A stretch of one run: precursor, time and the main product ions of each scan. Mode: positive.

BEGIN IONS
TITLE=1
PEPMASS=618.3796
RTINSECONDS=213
59.067 15
88.113 174
119.083 15
133.089 12
185.083 8
230.248 12
411.317 8
413.264 12
455.335 22
455.350 9
469.390 17
499.318 9
531.291 16
558.245 9
558.374 17
558.402 21
601.286 10
601.366 59
609.907 25
616.432 10
618.381 999
END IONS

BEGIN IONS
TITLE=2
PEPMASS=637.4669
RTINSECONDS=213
89.060 19
133.086 25
177.112 26
337.023 35
341.348 49
359.370 53
393.090 50
449.147 47
517.290 30
525.169 33
525.188 82
525.206 35
577.241 28
581.244 596
628.958 176
635.387 37
637.469 999
END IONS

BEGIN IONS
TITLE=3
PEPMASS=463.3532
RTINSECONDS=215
59.067 5
73.084 12
101.108 7
127.092 12
314.012 19
427.359 29
428.362 15
445.351 34
445.383 30
446.365 23
463.358 999
END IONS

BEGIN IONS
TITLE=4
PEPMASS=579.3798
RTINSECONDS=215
301.141 999
579.380 276
END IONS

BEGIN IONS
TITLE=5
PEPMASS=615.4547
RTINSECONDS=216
89.063 13
133.087 24
489.054 30
555.254 21
606.939 119
615.454 999
END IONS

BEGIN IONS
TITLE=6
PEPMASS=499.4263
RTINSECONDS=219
59.063 208
88.114 9
109.077 27
111.091 9
221.123 21
295.189 14
301.143 7
329.957 9
345.944 15
373.969 44
379.161 8
381.292 14
386.343 8
413.269 40
414.278 8
439.144 17
439.202 11
439.279 9
439.305 12
439.321 15
441.239 9
441.301 17
464.351 9
464.385 27
464.411 10
481.250 7
481.304 9
481.399 11
481.424 9
482.353 7
482.368 10
482.406 18
497.740 7
497.828 7
497.853 9
499.426 999
END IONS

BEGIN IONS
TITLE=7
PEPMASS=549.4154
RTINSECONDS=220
71.084 7
89.058 33
89.071 6
113.132 9
119.087 13
124.080 7
133.084 46
146.094 12
155.100 19
160.987 5
169.084 6
175.100 11
177.111 37
204.973 9
214.153 9
265.167 12
309.187 46
317.104 59
317.121 8
341.345 32
353.219 6
406.248 24
489.215 10
489.255 167
489.293 29
491.423 14
503.291 10
532.274 60
532.305 10
532.397 10
540.889 56
540.910 152
547.353 5
549.417 999
END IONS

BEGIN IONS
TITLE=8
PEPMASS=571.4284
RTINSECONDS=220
73.063 12
89.061 38
117.094 14
133.079 12
133.091 16
146.090 20
177.119 37
199.120 16
221.137 33
293.207 14
297.322 14
301.140 29
385.373 27
385.381 11
413.269 228
429.987 23
509.274 12
554.405 37
562.921 341
571.429 999
END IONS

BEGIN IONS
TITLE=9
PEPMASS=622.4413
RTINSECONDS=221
149.023 10
184.072 279
327.065 12
327.081 13
399.336 32
527.210 14
560.235 9
562.254 9
562.277 38
569.365 19
622.448 999
END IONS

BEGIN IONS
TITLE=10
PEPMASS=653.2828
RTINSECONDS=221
329.094 24
353.005 10
385.157 8
409.066 14
541.158 105
597.221 250
636.320 10
636.342 13
651.230 8
653.283 999
END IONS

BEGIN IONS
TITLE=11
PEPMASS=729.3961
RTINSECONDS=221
59.063 35
184.074 8
219.167 10
338.970 7
339.204 7
413.270 9
667.281 13
669.226 27
712.552 14
727.059 14
729.399 999
END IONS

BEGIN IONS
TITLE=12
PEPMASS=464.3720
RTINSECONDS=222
74.097 182
88.113 35
181.024 63
423.320 296
423.349 42
447.288 779
464.365 999
END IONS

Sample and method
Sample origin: Homo sapiens
Strain: HuH-7 Lok
Time: 24 h
Material: cultured hepatoma cells
Method: positive mode QTOF lipidomics
Genotype: GCKR P446L overexpression
Medium: delipidated serum DMEM
Treatment: oleic acid 200 uM
Dataset: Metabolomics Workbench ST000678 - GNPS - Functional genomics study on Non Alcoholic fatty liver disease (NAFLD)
